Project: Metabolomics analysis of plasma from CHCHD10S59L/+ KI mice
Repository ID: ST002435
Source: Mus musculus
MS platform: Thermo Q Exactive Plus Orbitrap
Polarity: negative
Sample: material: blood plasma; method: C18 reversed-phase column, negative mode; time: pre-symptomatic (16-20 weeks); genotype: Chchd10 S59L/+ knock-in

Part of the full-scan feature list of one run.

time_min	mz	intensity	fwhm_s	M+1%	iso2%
0.60	315.864	2.0e5	25	-	-
0.60	192.928	5.0e5	29	-	-
0.60	413.792	1.9e5	15	-	-
0.61	257.914	2.6e5	22	-	-
0.61	191.846	1.9e5	18	-	-
0.61	117.924	1.9e5	6	-	-
0.61	420.842	1.7e5	17	-	-
0.62	233.931	7.6e5	22	-	-
0.62	233.856	3.6e5	18	-	-
0.62	469.782	2.5e5	15	-	-
0.62	205.936	4.9e5	22	-	-
0.63	466.835	2.8e5	2	25	-
0.63	318.817	1.9e5	2	-	-
0.63	439.815	1.8e5	2	-	-
0.64	482.812	5.2e5	2	14	-
0.64	363.815	3.1e5	2	-	-
0.64	347.837	2.7e5	2	30	-
0.64	150.946	1.5e5	3	-	-
0.64	230.909	9.4e5	2	-	-
0.64	391.810	4.0e5	2	20	-
0.65	322.887	7.4e5	2	-	-
0.65	200.881	4.8e5	3	-	-
0.65	218.982	4.1e5	2	-	-
0.65	184.903	3.2e5	2	-	-
0.65	166.924	3.1e5	3	-	-
0.65	324.883	2.7e5	3	-	-
0.65	612.771	2.1e5	2	-	-
0.65	428.843	1.7e5	2	-	-
0.65	330.840	9.1e5	2	12	-
0.65	114.988	6.7e5	2	-	-
0.65	314.862	5.2e5	2	-	-
0.65	444.820	4.4e5	2	36	-
0.65	294.886	3.8e5	2	-	-
0.65	452.846	3.5e5	2	-	-
0.65	320.887	3.5e5	2	-	-
0.65	519.845	3.3e5	2	26	50
0.65	148.949	3.3e5	3	17	-
0.65	247.887	3.1e5	2	-	-
0.65	516.898	2.9e5	1	33	42
0.65	130.965	2.9e5	2	-	-
0.65	280.905	2.6e5	2	-	-
0.65	574.778	1.9e5	2	-	-
0.65	328.895	1.8e5	3	-	-
0.65	431.790	1.8e5	2	-	-
0.66	532.876	1.1e6	1	32	24
0.66	164.927	1.0e6	3	-	-
0.66	564.831	9.8e5	1	10	17
0.66	535.823	7.6e5	2	31	20
0.66	278.908	6.2e5	2	-	-
0.66	551.800	6.0e5	2	16	18
0.66	360.867	4.9e5	2	27	17
0.66	386.940	3.6e5	2	-	-
0.66	665.781	3.6e5	2	-	-
0.66	438.864	3.6e5	2	-	-
0.66	460.798	3.5e5	2	-	-
0.66	678.812	3.5e5	1	31	22
0.66	389.887	3.4e5	2	39	36
0.66	681.758	2.8e5	2	-	-
0.66	376.845	2.6e5	2	-	-
0.66	422.887	2.6e5	2	-	-
0.66	694.789	2.4e5	1	-	-
0.66	408.866	2.4e5	2	-	-
0.66	231.909	2.1e5	2	-	-
0.66	649.804	1.8e5	2	-	-
0.66	795.738	1.7e5	1	-	-
0.66	296.882	1.7e5	2	-	-
0.66	634.839	1.7e5	1	-	-
0.66	662.834	1.7e5	1	-	-
0.66	590.756	1.7e5	2	-	-
0.66	232.907	1.6e5	2	-	-
0.66	225.897	1.1e6	25	-	-
0.66	215.868	7.7e5	3	-	-
0.66	308.907	7.3e5	2	-	-
0.66	217.865	4.9e5	3	-	-
0.66	262.931	4.0e5	2	23	53
0.66	227.894	3.9e5	24	-	-
0.66	102.987	3.5e5	4	-	-
0.66	292.930	3.2e5	2	-	-
0.66	568.823	1.7e5	2	-	-
0.66	387.941	1.6e5	2	-	-
0.66	178.948	7.3e5	3	-	-
0.66	616.841	6.3e5	1	28	-
0.66	118.965	6.1e5	4	-	-
0.66	470.905	5.8e5	1	-	-
0.66	197.902	5.0e5	25	-	-
0.66	473.852	5.0e5	1	-	-
0.66	632.818	4.9e5	1	-	-
0.66	244.964	3.4e5	2	27	32
0.66	603.811	3.4e5	1	-	-
0.66	619.788	3.3e5	1	-	-
0.66	157.862	2.8e5	3	-	-
0.66	382.849	2.0e5	1	-	-
0.67	570.847	1.0e6	1	-	-
0.67	554.870	1.0e6	1	-	-
0.67	113.925	9.7e5	21	-	-
0.67	359.872	8.7e5	1	-	-
0.67	622.858	7.2e5	1	-	-
0.67	268.869	6.3e5	1	-	-
0.67	489.830	5.1e5	1	-	-
0.67	343.894	5.0e5	1	-	-
0.67	340.947	4.4e5	1	-	-
0.67	133.923	3.8e5	2	-	-
0.67	557.817	3.3e5	1	-	-
0.67	420.842	2.9e5	2	-	-
0.67	398.827	2.5e5	1	-	-
0.67	314.875	1.8e5	1	-	-
0.67	388.877	1.6e5	2	-	-
0.67	408.934	6.2e5	1	31	28
0.67	427.859	5.7e5	1	-	-
0.67	638.834	5.5e5	1	-	-
0.67	524.851	5.4e5	1	-	-
0.67	411.882	4.2e5	1	-	-
0.67	495.846	4.0e5	1	-	-
0.67	456.864	4.0e5	1	-	-
0.67	706.822	3.8e5	1	-	-
0.67	433.874	3.7e5	2	-	-
0.67	476.922	3.5e5	1	-	-
0.67	336.857	3.1e5	1	-	-
0.67	563.834	2.9e5	1	-	-
0.67	479.869	2.3e5	1	-	-
0.67	544.910	2.2e5	1	-	-
0.67	488.830	2.1e5	1	-	-
0.67	320.879	2.1e5	1	-	-
0.67	404.843	1.9e5	1	-	-
0.68	644.851	1.1e6	1	15	-
0.68	371.901	9.6e5	2	-	-
0.68	560.887	7.9e5	1	25	22
0.68	712.838	6.7e5	1	-	-
0.68	592.838	6.0e5	1	-	-
0.68	660.826	5.6e5	1	-	-
0.68	728.814	5.3e5	2	-	-
0.68	184.915	5.1e5	2	-	-
0.68	780.824	5.0e5	2	-	-
0.68	628.874	4.9e5	1	34	-
0.68	439.889	4.4e5	3	-	-
0.68	796.800	3.4e5	2	-	-
0.68	696.862	3.1e5	1	-	-
0.68	297.901	3.0e5	3	-	-
0.68	102.956	3.0e5	3	-	-
0.68	501.863	2.4e5	2	-	-
0.68	342.872	2.2e5	2	-	-
0.68	631.821	2.0e5	1	-	-
0.68	274.886	2.0e5	2	-	-
0.68	764.848	2.0e5	2	-	-
0.68	744.786	1.7e5	2	-	-
0.68	303.913	1.7e5	4	-	-
0.68	676.799	1.7e5	2	-	-
0.68	608.811	1.6e5	2	-	-
0.68	498.917	8.1e5	2	20	14
0.68	566.904	6.3e5	3	21	-
0.68	396.891	4.3e5	3	-	-
0.68	507.876	2.8e5	2	-	-
0.68	246.936	2.4e5	2	-	-
0.68	702.880	2.2e5	2	-	-
0.68	812.773	2.0e5	2	-	-
0.68	238.932	1.8e5	4	-	-
0.69	634.892	3.7e5	2	23	-
0.69	455.863	2.7e5	2	-	-
0.69	328.904	2.3e5	2	-	-
0.69	854.830	2.3e5	2	-	-
0.69	718.856	9.2e5	3	18	10
0.69	786.843	5.4e5	2	-	-
0.69	387.876	2.3e5	4	-	-
0.69	398.887	2.2e5	3	-	-
0.69	776.811	2.1e5	2	31	-
0.70	802.818	9.0e5	3	20	15
0.70	546.842	7.6e5	5	-	-
0.70	818.792	6.3e5	4	24	37
0.70	771.833	2.8e5	3	36	-
0.70	848.810	2.1e5	4	-	-
0.70	844.797	2.0e5	3	73	-
0.70	797.839	2.0e5	2	-	-
0.70	729.852	1.8e5	2	60	-
0.70	742.818	1.6e5	2	-	-
0.70	614.829	9.2e5	5	-	-
0.70	682.817	8.8e5	4	-	-
0.70	792.861	4.0e5	4	-	-
0.70	737.839	3.1e5	4	44	-
0.70	711.833	2.9e5	3	-	-
0.70	532.866	2.4e5	4	-	-
0.70	763.845	2.4e5	2	-	-
0.70	657.890	2.3e5	6	45	-
0.70	548.841	2.2e5	4	-	-
0.70	684.816	2.1e5	4	-	-
0.70	860.848	1.8e5	5	-	-
0.71	724.874	8.6e5	6	19	-
0.71	805.827	2.7e5	3	-	-
0.71	677.839	2.4e5	3	-	-
0.71	326.905	6.8e5	4	-	-
0.71	478.854	5.2e5	4	-	-
0.71	380.913	4.2e5	4	-	-
0.71	258.918	3.4e5	4	-	-
0.71	630.804	3.2e5	4	-	-
0.71	745.827	3.1e5	4	-	-
0.71	855.795	2.8e5	4	57	-
0.71	847.807	2.7e5	3	-	-
0.71	600.853	2.6e5	3	-	-
0.71	616.828	2.1e5	4	-	-
0.71	822.800	1.7e5	3	-	-
0.71	852.784	1.6e5	2	-	-
0.72	750.805	8.1e5	4	21	26
0.72	774.840	4.6e5	3	23	-
0.72	698.791	4.2e5	4	-	-
0.72	779.820	3.6e5	4	-	-
0.72	813.813	3.2e5	4	-	-
0.72	829.787	2.6e5	4	63	-
0.72	732.861	2.4e5	5	-	-
0.72	395.896	2.0e5	4	-	-
0.72	669.851	1.8e5	4	-	-
0.72	700.790	1.7e5	3	-	-
0.72	788.806	1.6e5	3	-	-
0.72	410.867	4.1e5	4	-	-
0.72	863.781	2.9e5	3	65	-
0.72	685.824	1.7e5	3	-	-
0.72	834.765	3.3e5	3	-	-
0.72	839.820	3.2e5	3	-	-
0.72	703.845	2.7e5	3	-	-
0.72	379.917	2.4e5	3	-	-
0.72	562.815	2.3e5	4	-	-
0.72	727.807	1.7e5	5	-	-
0.72	664.873	1.7e5	4	-	-
0.72	632.802	1.6e5	3	-	-
0.73	850.816	4.8e5	5	-	-
0.73	589.902	4.6e5	7	-	-
0.73	821.800	3.9e5	3	-	-
0.73	795.794	3.7e5	3	-	-
0.73	753.813	3.6e5	3	-	-
0.73	787.807	3.3e5	3	-	-
0.73	719.820	2.7e5	4	62	-
0.73	531.870	2.1e5	4	-	-
0.73	810.837	2.0e5	6	-	-
0.73	814.814	1.6e5	3	-	-
0.73	766.779	4.9e5	4	18	32
0.73	674.861	4.7e5	6	-	-
0.73	761.800	2.6e5	4	-	-
0.73	837.774	2.0e5	3	-	-
0.73	782.753	1.9e5	2	-	-
0.73	769.786	1.9e5	3	-	-
0.73	850.739	1.7e5	3	-	-
0.73	766.854	1.6e5	4	-	-
0.74	817.823	2.8e5	4	-	-
0.74	624.846	1.6e5	3	-	-
0.74	646.853	2.5e5	6	-	-
0.75	809.838	3.1e5	6	-	-
0.75	807.292	2.9e5	5	-	-
0.75	689.336	2.2e5	5	-	-
0.75	782.829	7.6e5	6	-	-
0.75	748.835	7.5e5	5	-	-
0.75	742.849	3.1e5	7	-	-
0.75	773.297	2.6e5	5	-	-
0.75	859.304	2.5e5	5	127	-
0.75	678.802	2.1e5	5	-	-
0.76	757.824	1.1e6	5	-	-
0.76	758.821	9.3e5	5	-	-
0.76	858.803	7.5e5	4	42	-
0.76	780.783	7.5e5	3	-	-
0.76	825.812	6.5e5	5	65	-
0.76	555.861	3.6e5	2	-	-
0.76	841.286	3.3e5	2	-	-
0.76	757.324	3.2e5	2	-	-
0.76	749.337	2.7e5	5	118	-
0.76	851.318	2.5e5	3	-	-
0.76	754.777	2.4e5	2	-	-
0.76	792.317	2.1e5	2	60	-
0.76	842.828	2.0e5	6	-	-
0.76	747.291	1.8e5	3	-	-
0.76	708.808	1.6e5	3	-	-
0.76	731.815	4.7e5	3	35	-
0.76	849.272	2.7e5	3	77	-
0.76	867.292	2.6e5	3	-	-
0.76	731.317	2.5e5	3	-	-
0.76	715.343	2.5e5	3	96	-
0.76	815.279	2.2e5	3	-	-
0.76	805.746	2.0e5	3	-	-
0.76	68.994	1.9e5	2	-	-
0.76	866.790	1.1e6	4	33	14
0.76	714.841	7.3e5	5	-	-
0.76	680.847	5.7e5	5	-	-
0.76	198.945	4.5e5	3	-	-
0.76	799.305	4.5e5	4	-	-
0.76	765.310	4.0e5	3	61	-
0.76	833.299	2.7e5	3	-	-
0.76	817.323	2.6e5	4	-	-
0.76	590.903	2.2e5	6	-	-
0.76	157.011	2.1e5	6	-	-
0.77	736.756	1.1e6	3	-	-
0.77	790.815	1.1e6	5	58	12
0.77	738.802	8.0e5	4	-	-
0.77	816.822	8.0e5	5	-	-
0.77	747.789	5.5e5	2	-	-
0.77	746.789	4.7e5	3	-	-
0.77	822.763	4.6e5	4	56	-
0.77	791.317	4.2e5	5	150	-
0.77	820.718	4.1e5	2	-	-
0.77	706.854	4.0e5	6	33	-
0.77	654.840	3.1e5	2	-	-
0.77	781.284	3.1e5	2	146	-
0.77	739.304	3.0e5	3	-	-
0.77	670.767	2.6e5	3	-	-
0.77	758.324	2.0e5	2	-	-
0.77	380.845	1.8e5	4	-	-
0.77	213.085	1.7e5	8	-	-
0.77	808.291	1.6e5	4	-	-
0.77	804.744	1.1e6	4	-	-
0.77	832.797	1.0e6	4	49	-
0.77	668.769	8.1e5	3	-	-
0.77	814.777	7.5e5	4	72	20
0.77	696.822	6.7e5	4	52	-
0.77	739.802	6.4e5	3	-	-
0.77	600.781	4.9e5	2	-	-
0.77	712.796	4.8e5	2	42	-
0.77	806.744	4.1e5	3	-	-
0.77	738.755	3.9e5	3	-	-
0.77	84.989	3.7e5	3	-	-
0.77	825.311	3.5e5	3	-	-
0.77	723.330	3.3e5	4	-	-
0.77	830.752	3.2e5	2	68	-
0.77	864.744	3.1e5	3	-	-
0.77	752.731	2.9e5	1	-	-
0.77	783.331	2.5e5	4	-	-
0.77	670.815	2.4e5	2	53	-
0.77	572.832	2.0e5	2	-	-
0.77	762.763	2.0e5	3	-	-
0.77	488.871	1.9e5	2	-	-
0.77	822.718	1.7e5	2	-	-
0.77	602.779	1.5e5	3	-	-
0.78	730.816	1.0e6	4	-	-
0.78	848.771	7.2e5	3	78	25
0.78	807.789	6.1e5	4	30	-
0.78	518.817	4.9e5	3	-	-
0.78	296.883	4.8e5	2	-	-
0.78	448.832	4.6e5	3	-	-
0.78	662.828	3.4e5	4	48	-
0.78	755.776	2.2e5	2	-	-
0.78	640.820	2.2e5	2	-	-
0.78	655.840	2.2e5	3	-	-
0.78	697.323	1.7e5	3	-	-
0.78	64.226	1.5e5	5	-	-
0.78	851.815	1.9e5	6	-	-
0.79	173.104	4.6e5	2	-	-
0.79	241.092	4.0e5	2	-	-
0.79	222.049	3.5e5	3	-	-
0.79	375.986	3.4e5	2	-	-
0.79	391.959	2.7e5	1	-	-
0.79	783.826	2.7e5	6	-	-
0.79	323.972	2.4e5	2	-	-
0.79	459.948	1.8e5	2	-	-
0.79	206.103	1.6e5	2	-	-
0.79	652.923	5.2e5	2	-	-
0.79	563.881	5.1e5	2	-	-
0.79	307.998	4.5e5	2	-	-
0.79	720.911	4.0e5	2	-	-
0.79	240.010	2.9e5	2	-	-
0.79	527.935	2.8e5	1	-	-
0.79	767.844	2.8e5	2	-	-
0.79	647.842	2.6e5	2	-	-
0.79	543.909	1.7e5	1	-	-
0.80	343.944	1.1e6	3	-	-
0.80	500.974	9.8e5	2	-	-
0.80	547.907	6.2e5	2	-	-
0.80	584.936	6.2e5	2	-	-
0.80	615.894	5.1e5	2	-	-
0.80	631.868	4.2e5	2	-	-
0.80	699.856	4.0e5	2	-	-
0.80	199.033	3.9e5	2	-	-
0.80	495.893	3.9e5	3	-	-
0.80	297.011	3.7e5	2	-	-
0.80	620.975	3.3e5	1	-	-
0.80	380.973	3.1e5	2	-	-
0.80	599.921	2.6e5	2	-	-
0.80	751.870	2.4e5	1	-	-
0.80	668.897	2.3e5	2	-	-
0.80	359.991	2.3e5	1	-	-
0.80	835.831	1.9e5	2	-	-
0.80	364.999	1.1e6	2	14	-
0.80	411.932	1.0e6	2	-	-
0.80	395.958	1.0e6	3	8	-
0.80	322.014	6.0e5	2	-	-
0.80	463.945	5.3e5	2	-	-
0.80	516.948	4.8e5	2	-	-
0.80	390.001	4.1e5	2	-	-
0.80	531.933	3.9e5	2	-	-
0.80	683.882	3.8e5	2	-	-
0.80	156.027	3.8e5	3	-	-
0.80	405.975	3.5e5	2	-	-
0.80	457.989	2.8e5	2	-	-
0.80	473.963	2.7e5	2	-	-
0.80	292.059	2.6e5	2	-	-
0.80	541.950	2.5e5	1	-	-
0.80	856.885	2.5e5	2	-	-
0.80	600.909	2.3e5	2	-	-
0.80	359.918	1.9e5	3	-	-
0.80	557.924	1.8e5	2	-	-
0.80	167.043	1.5e5	2	-	-
0.80	479.919	6.9e5	3	-	-
0.80	229.023	6.1e5	3	-	-
0.80	254.026	5.3e5	2	-	-
0.80	448.960	3.6e5	2	-	-
0.80	337.988	2.9e5	2	-	-
0.80	198.038	1.5e5	2	-	-
